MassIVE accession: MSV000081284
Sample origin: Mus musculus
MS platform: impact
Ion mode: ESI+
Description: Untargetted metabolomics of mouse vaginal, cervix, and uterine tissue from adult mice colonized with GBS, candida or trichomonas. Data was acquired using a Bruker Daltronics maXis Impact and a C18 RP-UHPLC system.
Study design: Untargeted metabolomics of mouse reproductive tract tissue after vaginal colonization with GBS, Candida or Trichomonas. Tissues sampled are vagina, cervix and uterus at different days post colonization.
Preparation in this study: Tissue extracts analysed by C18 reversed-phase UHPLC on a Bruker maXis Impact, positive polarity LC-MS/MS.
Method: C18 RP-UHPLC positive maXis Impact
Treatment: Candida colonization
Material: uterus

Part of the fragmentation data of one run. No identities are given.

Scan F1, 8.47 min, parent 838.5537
dominant, over 50%: 184.0720 | intermediate, 10 to 50%: 653.4730,655.4892,656.4914,777.4646,778.4684,779.4811,780.4849,836.5392,838.5532

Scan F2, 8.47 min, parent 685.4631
dominant, over 50%: 685.4639 | minor, up to 10%: 184.0711,317.2075,333.2073,335.2188,373.2328,374.2332,391.2411,682.4393,683.4409

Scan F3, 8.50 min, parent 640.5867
dominant, over 50%: 283.2609 | intermediate, 10 to 50%: 255.2292,284.2647,311.2930,640.5852 | minor, up to 10%: 256.2317,285.2709,312.2941,389.2513,638.3738

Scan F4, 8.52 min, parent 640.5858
dominant, over 50%: 283.2607 | intermediate, 10 to 50%: 255.2306,284.2647,311.2917,640.5855 | minor, up to 10%: 184.0691,256.2331,285.2681,312.2962,637.4227

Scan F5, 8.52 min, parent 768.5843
dominant, over 50%: 184.0721 | intermediate, 10 to 50%: 146.9808,707.4960,766.5707 | minor, up to 10%: 86.0976,185.0751,561.5239,625.5154,708.4982,768.5871

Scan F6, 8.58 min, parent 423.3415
dominant, over 50%: 423.3430 | intermediate, 10 to 50%: 184.0714 | minor, up to 10%: 86.0962,421.2276,421.3064

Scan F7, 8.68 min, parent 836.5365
dominant, over 50%: 184.0717 | intermediate, 10 to 50%: 653.4730,654.4755,777.4647,778.4695,779.4785,836.5374 | minor, up to 10%: 146.9809,655.4863,833.5807

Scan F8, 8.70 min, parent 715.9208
dominant, over 50%: 184.0714 | intermediate, 10 to 50%: 186.0746,204.0847,264.2664,575.4998 | minor, up to 10%: 126.0541,138.0546,144.0644,520.5068,576.5050

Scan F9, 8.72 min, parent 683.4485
dominant, over 50%: 683.4473 | minor, up to 10%: 161.1346,184.0710,293.2046,317.2085,319.2214,333.2061,373.2290,389.2268,681.4197

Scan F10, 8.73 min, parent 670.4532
dominant, over 50%: 670.4545 | minor, up to 10%: 184.0718,283.2587,310.2791,311.2585,389.2505,447.2922,667.4123,667.4470,668.4474

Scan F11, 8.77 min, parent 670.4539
dominant, over 50%: 670.4530 | minor, up to 10%: 184.0719,283.2642,309.2751,311.2585,311.2912,389.2486,447.2899,667.4311,667.4933

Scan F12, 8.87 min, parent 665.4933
dominant, over 50%: 665.4932 | minor, up to 10%: 184.0711,283.2599,309.2760,317.2053,353.2297,373.2320,409.2532,662.4634,663.4742

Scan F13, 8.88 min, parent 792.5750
dominant, over 50%: 184.0714 | intermediate, 10 to 50%: 146.9804,651.5318,733.5103,792.5833 | minor, up to 10%: 185.0749,604.5328,605.5463,652.5368,734.5140

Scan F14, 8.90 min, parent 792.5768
dominant, over 50%: 184.0715 | intermediate, 10 to 50%: 146.9804,613.4761,651.5308,733.5103,734.5134,792.5825 | minor, up to 10%: 587.5383,652.5346,737.4690

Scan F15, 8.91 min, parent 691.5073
dominant, over 50%: 691.5076 | intermediate, 10 to 50%: 184.0721,689.4853 | minor, up to 10%: 117.0912,353.2271,354.2300,409.2542,688.4811,688.7755,689.1086

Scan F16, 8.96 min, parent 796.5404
dominant, over 50%: 184.0714 | intermediate, 10 to 50%: 146.9804,613.4770,614.4806,737.4684,738.4736,794.5334,795.0370,796.5422 | minor, up to 10%: 793.5856

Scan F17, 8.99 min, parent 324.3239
dominant, over 50%: 324.3232 | intermediate, 10 to 50%: 306.3117 | minor, up to 10%: 72.0468,307.3171

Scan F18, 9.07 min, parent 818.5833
dominant, over 50%: 184.0713 | intermediate, 10 to 50%: 637.4756,761.4651 | minor, up to 10%: 185.0750,638.4803,639.4921,759.4532,762.4712,763.4826,818.5841

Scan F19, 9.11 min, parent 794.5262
dominant, over 50%: 184.0712 | intermediate, 10 to 50%: 146.9802,611.4600,612.4643,735.4523,794.5255 | minor, up to 10%: 613.4745,733.5071,736.4563,792.5817

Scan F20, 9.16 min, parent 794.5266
dominant, over 50%: 184.0713 | intermediate, 10 to 50%: 146.9800,611.4597,651.5279,733.5074,735.4512,792.5804 | minor, up to 10%: 612.4653,613.4747,794.5246

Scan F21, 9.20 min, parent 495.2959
dominant, over 50%: 495.2956 | minor, up to 10%: 363.1917

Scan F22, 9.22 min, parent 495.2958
dominant, over 50%: 495.2956 | minor, up to 10%: 184.0725,242.2807

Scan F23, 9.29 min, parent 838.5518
dominant, over 50%: 184.0710 | intermediate, 10 to 50%: 655.4847,656.4886,779.4756,780.4796,838.5508 | minor, up to 10%: 146.9805,657.5001,776.5833,781.4909

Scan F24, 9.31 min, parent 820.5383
dominant, over 50%: 184.0709 | intermediate, 10 to 50%: 637.4728,761.4653,820.5371 | minor, up to 10%: 185.0743,638.4748,639.4849,762.4712,817.5720,818.5769

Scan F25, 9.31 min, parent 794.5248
dominant, over 50%: 184.0711 | intermediate, 10 to 50%: 146.9803,611.4582,651.5292,733.5078,735.4490,736.4564,792.5795,794.5233 | minor, up to 10%: 612.4634

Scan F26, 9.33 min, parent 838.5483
dominant, over 50%: 184.0709 | intermediate, 10 to 50%: 655.4847,656.4892,779.4770,780.4802,838.5501 | minor, up to 10%: 146.9792,657.4982,776.5854,781.4927

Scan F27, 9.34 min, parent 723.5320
dominant, over 50%: 184.0706 | intermediate, 10 to 50%: 146.9793,337.2697,359.2542,540.4714,541.4719,664.4643,665.4647,723.5337 | minor, up to 10%: 185.0739

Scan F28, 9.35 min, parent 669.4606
dominant, over 50%: 669.4601 | intermediate, 10 to 50%: 283.2614,309.2754,335.2142,667.4479 | minor, up to 10%: 284.2625,310.2768,311.2905,337.2709,666.5975

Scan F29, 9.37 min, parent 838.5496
dominant, over 50%: 184.0708 | intermediate, 10 to 50%: 655.4840,656.4866,779.4769,780.4787,838.5471 | minor, up to 10%: 146.9793,657.4950,776.5836,781.4900

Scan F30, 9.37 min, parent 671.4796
dominant, over 50%: 671.4802 | intermediate, 10 to 50%: 668.7681,669.1027,669.4600 | minor, up to 10%: 184.0710,335.2143,391.2415,507.4033,668.4526,669.7717

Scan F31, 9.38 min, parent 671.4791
dominant, over 50%: 671.4784 | intermediate, 10 to 50%: 668.7701,669.1048,669.4565 | minor, up to 10%: 184.0704,283.2594,335.2135,391.2378,668.4509,669.7759

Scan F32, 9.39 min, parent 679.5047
dominant, over 50%: 679.5048 | intermediate, 10 to 50%: 184.0700 | minor, up to 10%: 367.2384,423.2688,424.2771,505.3434,654.4308,676.4437,676.4819,677.4540

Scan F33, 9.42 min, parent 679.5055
dominant, over 50%: 679.5072 | intermediate, 10 to 50%: 184.0699,677.4483 | minor, up to 10%: 313.2650,367.2412,423.2697,654.0831,676.4410,677.5670,677.9155

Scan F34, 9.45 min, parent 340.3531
dominant, over 50%: 340.3533 | intermediate, 10 to 50%: 338.3361 | minor, up to 10%: 88.0750

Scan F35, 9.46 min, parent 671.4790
dominant, over 50%: 671.4788 | minor, up to 10%: 184.0710,335.2162,336.2198,337.2694,391.2393,668.7687,669.1001,669.4595,669.7726

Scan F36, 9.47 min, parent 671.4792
dominant, over 50%: 671.4789 | minor, up to 10%: 283.2623,335.2162,336.2154,391.2393,668.4524,668.7689,669.1033,669.4559,669.7708

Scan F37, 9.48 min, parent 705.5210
dominant, over 50%: 184.0709 | intermediate, 10 to 50%: 185.0737,702.7925,703.1260,703.4609,705.5189 | minor, up to 10%: 339.2874,367.2390,423.2663,703.7940

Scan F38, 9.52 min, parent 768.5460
dominant, over 50%: 184.0705,627.5276 | intermediate, 10 to 50%: 146.9796,341.3012,628.5317,707.4915,708.4923,766.5633 | minor, up to 10%: 629.5369,709.5048

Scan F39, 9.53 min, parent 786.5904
dominant, over 50%: 184.0706 | intermediate, 10 to 50%: 146.9799,783.5598 | minor, up to 10%: 164.0065,185.0738,578.5162,599.4906,600.4974,724.4890,784.5688

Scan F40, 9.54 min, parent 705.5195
dominant, over 50%: 184.0706 | intermediate, 10 to 50%: 185.0737,702.7935,703.1245,703.4640,705.5203 | minor, up to 10%: 124.9987,339.2857,561.5142,703.7914

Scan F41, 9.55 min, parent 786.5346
dominant, over 50%: 184.0704 | intermediate, 10 to 50%: 146.9799,783.5612,786.5336 | minor, up to 10%: 164.0063,185.0736,578.5138,600.4971,724.4867,784.5710

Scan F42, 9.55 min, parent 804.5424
dominant, over 50%: 184.0705 | intermediate, 10 to 50%: 146.9797,621.4774,623.4935,745.4695,747.4856,804.5414 | minor, up to 10%: 625.5081,746.4727,749.5005

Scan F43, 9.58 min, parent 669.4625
dominant, over 50%: 669.4621 | minor, up to 10%: 283.2591,309.2733,311.2863,333.1990,335.2134,337.2657,339.2848,389.2227,391.2415

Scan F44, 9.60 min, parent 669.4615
dominant, over 50%: 669.4633 | intermediate, 10 to 50%: 333.1991 | minor, up to 10%: 227.1216,283.2592,284.2625,309.2728,334.2001,335.2151,337.2694,389.2242

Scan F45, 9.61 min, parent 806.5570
dominant, over 50%: 184.0703 | intermediate, 10 to 50%: 146.9794,621.4776,623.4935,625.5052,745.4689,747.4840,749.4996,804.5386,806.5582

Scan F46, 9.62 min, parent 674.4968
dominant, over 50%: 671.4749 | intermediate, 10 to 50%: 672.4799,674.4963 | minor, up to 10%: 184.0699,262.2480,333.2030,335.2135,339.2896,391.2372,672.4039

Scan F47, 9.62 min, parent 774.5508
dominant, over 50%: 184.0703 | intermediate, 10 to 50%: 146.9795,361.2677,597.4760 | minor, up to 10%: 185.0721,362.2735,385.2682,575.4952,721.4711,774.5546

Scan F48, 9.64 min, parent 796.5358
dominant, over 50%: 184.0704 | intermediate, 10 to 50%: 146.9801,613.4738,614.4780,653.5422,737.4634,796.5349 | minor, up to 10%: 734.5072,738.4690,793.5818

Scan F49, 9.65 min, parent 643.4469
dominant, over 50%: 283.2577,643.4457 | intermediate, 10 to 50%: 255.2280,284.2609,311.2881,333.2011,389.2203,640.5859,641.5822 | minor, up to 10%: 335.2146

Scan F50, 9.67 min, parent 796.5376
dominant, over 50%: 184.0701 | intermediate, 10 to 50%: 146.9793,613.4738,614.4758,737.4647,738.4679,796.5389 | minor, up to 10%: 653.5410,739.4799,793.5810

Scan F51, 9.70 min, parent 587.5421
dominant, over 50%: 587.5402 | intermediate, 10 to 50%: 585.4027 | minor, up to 10%: 245.1129

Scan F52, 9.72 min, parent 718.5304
dominant, over 50%: 184.0699,264.2644,577.5127 | intermediate, 10 to 50%: 252.2661,265.2628,282.2752,518.4845,578.5140,715.4994,716.5074

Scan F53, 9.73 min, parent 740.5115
dominant, over 50%: 184.0702,738.5400 | intermediate, 10 to 50%: 164.0080,597.4816,598.4816,599.4922,736.8065,737.1490,737.4827,740.5117

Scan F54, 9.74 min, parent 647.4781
dominant, over 50%: 647.4780 | intermediate, 10 to 50%: 644.4251 | minor, up to 10%: 313.2697,335.2149,336.2169,391.2401,644.0893,644.7591,645.0929,645.4527

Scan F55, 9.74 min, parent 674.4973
dominant, over 50%: 674.4978 | intermediate, 10 to 50%: 335.2155,391.2395,671.4731,672.4760 | minor, up to 10%: 184.0695,333.1955,336.2152,339.2850,563.3859

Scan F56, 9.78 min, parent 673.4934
dominant, over 50%: 673.4922 | intermediate, 10 to 50%: 670.4660,671.4767 | minor, up to 10%: 184.0693,334.2044,335.2138,336.2202,339.2870,391.2406,545.3835

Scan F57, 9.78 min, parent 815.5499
dominant, over 50%: 184.0703,815.5529 | minor, up to 10%: 146.9801,185.0745,207.9944,629.5389,637.4691,761.4659,812.5084,813.5156

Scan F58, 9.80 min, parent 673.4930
dominant, over 50%: 673.4933 | minor, up to 10%: 184.0703,333.2009,335.2136,336.2160,339.2818,391.2382,669.4652,670.4658,671.4745

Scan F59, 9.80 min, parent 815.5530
dominant, over 50%: 184.0703,815.5539 | minor, up to 10%: 86.0983,146.9798,185.0742,207.9943,637.4725,761.4592,812.5162,813.5147

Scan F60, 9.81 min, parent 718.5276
dominant, over 50%: 184.0704,577.5112 | intermediate, 10 to 50%: 282.2739,578.5170,579.5218,647.4791,715.5089,716.5078,716.7955 | minor, up to 10%: 264.2706

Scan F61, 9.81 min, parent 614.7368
dominant, over 50%: 614.7369 | minor, up to 10%: 275.1573,331.1932,611.4069,611.9175,612.4139

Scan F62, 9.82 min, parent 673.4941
dominant, over 50%: 673.4942 | intermediate, 10 to 50%: 335.2140 | minor, up to 10%: 336.2180,339.2823,391.2387,392.2427,533.3761,573.4048,670.4597,671.4801

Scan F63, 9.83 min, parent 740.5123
dominant, over 50%: 184.0700 | intermediate, 10 to 50%: 164.0057,577.5148,597.4775,603.5265,673.4922,683.4923,737.4916,738.5364,740.5123

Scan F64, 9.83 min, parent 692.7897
dominant, over 50%: 184.0703 | intermediate, 10 to 50%: 692.7888 | minor, up to 10%: 185.0728,282.2760,309.2726,361.2702,383.2153,551.4944,689.4932,690.4834

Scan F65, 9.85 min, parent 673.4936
dominant, over 50%: 673.4932 | minor, up to 10%: 335.2148,336.2175,339.2840,391.2401,392.2455,533.3718,559.3909,670.4639,671.4775

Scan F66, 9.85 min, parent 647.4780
dominant, over 50%: 645.4623,647.4773 | minor, up to 10%: 313.2691,333.2003,335.2138,336.2216,389.2272,391.2408

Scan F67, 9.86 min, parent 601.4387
dominant, over 50%: 601.4369 | intermediate, 10 to 50%: 317.2031 | minor, up to 10%: 318.2032,373.2281,374.2311,557.5009

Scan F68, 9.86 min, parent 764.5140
dominant, over 50%: 184.0702 | intermediate, 10 to 50%: 185.0735,623.4947,627.5262 | minor, up to 10%: 146.9791,341.2998,624.4988,707.4888,761.5751,762.4993

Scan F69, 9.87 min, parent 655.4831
dominant, over 50%: 655.4838 | intermediate, 10 to 50%: 283.2566,297.2758 | minor, up to 10%: 269.2433,311.2906,319.2167,337.2667,375.2484,653.4247,653.7557

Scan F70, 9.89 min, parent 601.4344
dominant, over 50%: 601.4362 | intermediate, 10 to 50%: 317.2032 | minor, up to 10%: 158.9615,293.2018,373.2336,599.4202,599.4916

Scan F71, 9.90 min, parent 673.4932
dominant, over 50%: 671.4781,673.4930 | intermediate, 10 to 50%: 335.2141 | minor, up to 10%: 333.1993,336.2149,339.2826,389.2230,391.2416,392.2433,533.3709

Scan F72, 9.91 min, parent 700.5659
dominant, over 50%: 264.2643 | intermediate, 10 to 50%: 265.2679,282.2748,520.5015,700.5763 | minor, up to 10%: 252.2654,502.4915,521.5071,682.5576,697.4916

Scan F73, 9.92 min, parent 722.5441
dominant, over 50%: 722.5457 | intermediate, 10 to 50%: 184.0704 | minor, up to 10%: 185.0725,542.4774,577.5154,578.5160,655.4818,719.4855,719.5640,719.9949

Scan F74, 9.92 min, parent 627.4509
dominant, over 50%: 627.4523 | intermediate, 10 to 50%: 317.2045,624.0242 | minor, up to 10%: 283.2598,311.2564,318.2084,373.2318,624.4016,624.7363,625.0287

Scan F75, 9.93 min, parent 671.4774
dominant, over 50%: 671.4783 | minor, up to 10%: 311.2892,333.1981,334.2032,335.2142,339.2862,389.2247,390.2307,391.2410,669.4621

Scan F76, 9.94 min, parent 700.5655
dominant, over 50%: 264.2646 | intermediate, 10 to 50%: 184.0709,265.2678,282.2735,520.5046,697.4929,700.5736 | minor, up to 10%: 252.2635,698.4960,698.5585

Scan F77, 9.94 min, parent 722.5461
dominant, over 50%: 184.0706,722.5460 | intermediate, 10 to 50%: 578.5167 | minor, up to 10%: 185.0741,577.5076,579.5211,655.4726,664.4526,719.4843,720.5839

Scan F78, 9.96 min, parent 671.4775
dominant, over 50%: 671.4783 | intermediate, 10 to 50%: 333.1989 | minor, up to 10%: 283.2597,334.2022,335.2132,339.2834,389.2234,390.2286,391.2374,669.4676

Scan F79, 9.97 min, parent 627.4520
dominant, over 50%: 627.4526 | intermediate, 10 to 50%: 317.2045,624.0253 | minor, up to 10%: 283.2564,311.2537,318.2039,373.2310,625.0266,625.4083,625.4865

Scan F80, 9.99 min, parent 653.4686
dominant, over 50%: 653.4682 | intermediate, 10 to 50%: 317.2043 | minor, up to 10%: 269.2443,283.2584,297.2757,311.2889,318.2106,337.2679,373.2286,374.2331

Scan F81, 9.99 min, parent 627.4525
dominant, over 50%: 627.4526 | intermediate, 10 to 50%: 317.2061,624.0287 | minor, up to 10%: 277.2150,293.2101,311.2506,318.2093,373.2278,541.9953,625.0283

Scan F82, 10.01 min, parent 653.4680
dominant, over 50%: 653.4679 | intermediate, 10 to 50%: 317.2043 | minor, up to 10%: 269.2419,283.2594,297.2760,311.2885,318.2055,337.2690,373.2265,374.2341

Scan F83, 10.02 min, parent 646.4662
dominant, over 50%: 646.4666 | intermediate, 10 to 50%: 333.1991,389.2247 | minor, up to 10%: 313.2700,334.1992,390.2290,643.4197,643.4925,643.7492,644.0912

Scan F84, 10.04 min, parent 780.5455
dominant, over 50%: 146.9796,184.0701,780.5428 | intermediate, 10 to 50%: 575.4969,597.4769,598.4815,599.4919,721.4699,722.4764,723.4835

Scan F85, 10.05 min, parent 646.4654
dominant, over 50%: 646.4651 | intermediate, 10 to 50%: 333.1994,389.2271 | minor, up to 10%: 313.2682,334.2002,335.2154,390.2246,643.4176,643.4833,643.7521

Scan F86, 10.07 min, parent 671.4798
dominant, over 50%: 671.4790 | intermediate, 10 to 50%: 333.1994,669.4606,669.9604 | minor, up to 10%: 283.2603,311.2910,334.2029,389.2243,668.4352,668.7762

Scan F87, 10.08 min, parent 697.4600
dominant, over 50%: 697.4640 | intermediate, 10 to 50%: 146.9795,264.2627,311.2908,620.5147 | minor, up to 10%: 359.2159,517.4180,641.4083,695.4279,695.4701

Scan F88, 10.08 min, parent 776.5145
dominant, over 50%: 146.9798,184.0706,593.4495,597.4805,721.4724,776.5135 | intermediate, 10 to 50%: 575.4959,594.4559,717.4391,774.5509

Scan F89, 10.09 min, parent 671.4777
dominant, over 50%: 671.4787 | intermediate, 10 to 50%: 333.1992,669.4598,669.9617 | minor, up to 10%: 334.2029,389.2252,668.1092,668.4413,668.7787,669.1125

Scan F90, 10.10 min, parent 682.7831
dominant, over 50%: 682.7828 | intermediate, 10 to 50%: 184.0710,679.4814,680.4899 | minor, up to 10%: 403.2383,681.1133

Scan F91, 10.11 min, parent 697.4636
dominant, over 50%: 697.4625 | intermediate, 10 to 50%: 146.9792,184.0704,311.2892,359.2141,495.4373,517.4209 | minor, up to 10%: 417.2360,645.3578,695.4772

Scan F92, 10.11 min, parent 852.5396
dominant, over 50%: 146.9796,669.4786,793.4745,852.5419 | intermediate, 10 to 50%: 184.0708,647.4982,665.5005,670.4833,794.4697,849.5762

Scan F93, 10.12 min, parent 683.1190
dominant, over 50%: 683.1174 | intermediate, 10 to 50%: 679.4569,680.4854,680.5545,681.4958,681.5578 | minor, up to 10%: 349.2348,681.3962

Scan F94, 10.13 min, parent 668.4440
dominant, over 50%: 668.4437 | intermediate, 10 to 50%: 226.9488,283.2623,311.2879,333.2017,389.2262 | minor, up to 10%: 284.2601,309.2741,339.2875,665.4440

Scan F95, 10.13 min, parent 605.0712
dominant, over 50%: 603.4530,605.0703 | intermediate, 10 to 50%: 602.5195,603.5292 | minor, up to 10%: 226.9517,265.9516,291.1881,319.2171,601.5152

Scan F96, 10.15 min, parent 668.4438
dominant, over 50%: 668.4457 | intermediate, 10 to 50%: 283.2594,333.2024 | minor, up to 10%: 226.9469,309.2729,310.2792,389.2238,665.4622,666.4587,666.6000

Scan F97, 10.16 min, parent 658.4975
dominant, over 50%: 655.4820,656.4893,658.5029 | intermediate, 10 to 50%: 269.2464,283.2628,284.2624,319.2286,375.2466,655.5928 | minor, up to 10%: 656.9195

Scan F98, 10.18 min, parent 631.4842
dominant, over 50%: 629.4683,631.4849 | minor, up to 10%: 158.9639,226.9483,319.2217,375.2439,628.1058,628.4592,628.7430,629.0852

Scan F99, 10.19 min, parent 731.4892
dominant, over 50%: 184.0703 | intermediate, 10 to 50%: 185.0744,729.4895,731.4808 | minor, up to 10%: 226.9490,683.7906,728.5403,729.3969

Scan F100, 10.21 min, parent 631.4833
dominant, over 50%: 629.4692,631.4851 | minor, up to 10%: 158.9610,226.9464,291.1868,313.2687,319.2224,375.2441,628.4382,629.0817

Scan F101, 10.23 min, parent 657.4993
dominant, over 50%: 655.4828,657.4976 | intermediate, 10 to 50%: 283.2585,297.2752,319.2199,654.1038,654.4375 | minor, up to 10%: 269.2439,311.2928,653.7697

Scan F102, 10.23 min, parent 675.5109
dominant, over 50%: 675.5084 | intermediate, 10 to 50%: 673.4944 | minor, up to 10%: 184.0708,335.2146,391.2387,653.4261,653.7716,654.4572,672.3821,672.4821

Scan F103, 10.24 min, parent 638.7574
dominant, over 50%: 638.7595 | intermediate, 10 to 50%: 283.2601 | minor, up to 10%: 255.2303,635.4316,635.6757

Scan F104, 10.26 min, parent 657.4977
dominant, over 50%: 655.4836,657.4993 | intermediate, 10 to 50%: 319.2206,654.1036 | minor, up to 10%: 283.2595,297.2755,311.2904,653.7706,654.4471,654.6049

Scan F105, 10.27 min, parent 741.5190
dominant, over 50%: 741.5218 | intermediate, 10 to 50%: 184.0692,335.2132,599.4995,603.5295,604.5267 | minor, up to 10%: 146.9780,461.2881,653.4680,716.8030

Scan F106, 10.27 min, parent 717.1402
dominant, over 50%: 184.0703,715.5068,717.1420 | intermediate, 10 to 50%: 335.2156,461.2849,577.5103,578.5181,669.3922,713.4941,714.4991

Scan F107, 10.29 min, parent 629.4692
dominant, over 50%: 629.4687 | minor, up to 10%: 291.1907,313.2722,317.2030,318.2079,319.2219,335.2464,373.2293,375.2437,626.5707

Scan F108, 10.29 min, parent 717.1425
dominant, over 50%: 184.0703,717.1404 | intermediate, 10 to 50%: 335.2141,497.2701,577.5152,669.4028,670.3936,713.4918,714.4940,715.5016

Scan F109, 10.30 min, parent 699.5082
dominant, over 50%: 699.5098 | intermediate, 10 to 50%: 697.4896 | minor, up to 10%: 146.9798,184.0723,226.9484,311.2911,629.4674,630.4779,696.7892,697.7966

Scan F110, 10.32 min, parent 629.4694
dominant, over 50%: 629.4693 | intermediate, 10 to 50%: 317.2049 | minor, up to 10%: 313.2702,318.2102,319.2218,373.2305,374.2331,558.4775,559.4814,627.4417

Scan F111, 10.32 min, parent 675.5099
dominant, over 50%: 673.4935,675.5097 | intermediate, 10 to 50%: 335.2115 | minor, up to 10%: 184.0734,333.2000,341.3042,389.2229,391.2425,672.7830,673.1184

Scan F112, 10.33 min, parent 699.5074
dominant, over 50%: 699.5093 | intermediate, 10 to 50%: 184.0693,697.4872 | minor, up to 10%: 119.0831,226.9493,311.2900,359.2158,629.4689,697.1229,697.7982

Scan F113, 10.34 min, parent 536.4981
dominant, over 50%: 262.2495 | intermediate, 10 to 50%: 250.2494,263.2516,280.2586 | minor, up to 10%: 251.2548,256.2610,264.2601,281.2622,518.4839

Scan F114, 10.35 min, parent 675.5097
dominant, over 50%: 673.4939,675.5090 | intermediate, 10 to 50%: 389.2253,673.1170 | minor, up to 10%: 184.0702,333.1961,335.2141,391.2379,672.1953,672.7754

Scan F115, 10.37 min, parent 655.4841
dominant, over 50%: 655.4834 | intermediate, 10 to 50%: 317.2046 | minor, up to 10%: 283.2589,297.2765,311.2903,318.2081,339.2847,373.2303,374.2356,653.4352

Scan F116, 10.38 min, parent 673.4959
dominant, over 50%: 673.4946 | minor, up to 10%: 333.1967,335.2187,341.3002,389.2272,391.2433,670.4618,671.4543,671.5811,671.6828

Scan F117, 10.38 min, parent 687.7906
dominant, over 50%: 687.7924 | intermediate, 10 to 50%: 184.0692 | minor, up to 10%: 684.4304,684.5009,684.5804,685.4310,685.4781,685.5165,685.5743

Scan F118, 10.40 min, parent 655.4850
dominant, over 50%: 655.4844 | intermediate, 10 to 50%: 317.2045 | minor, up to 10%: 269.2420,283.2585,297.2744,311.2905,318.2073,319.2210,373.2302,374.2328
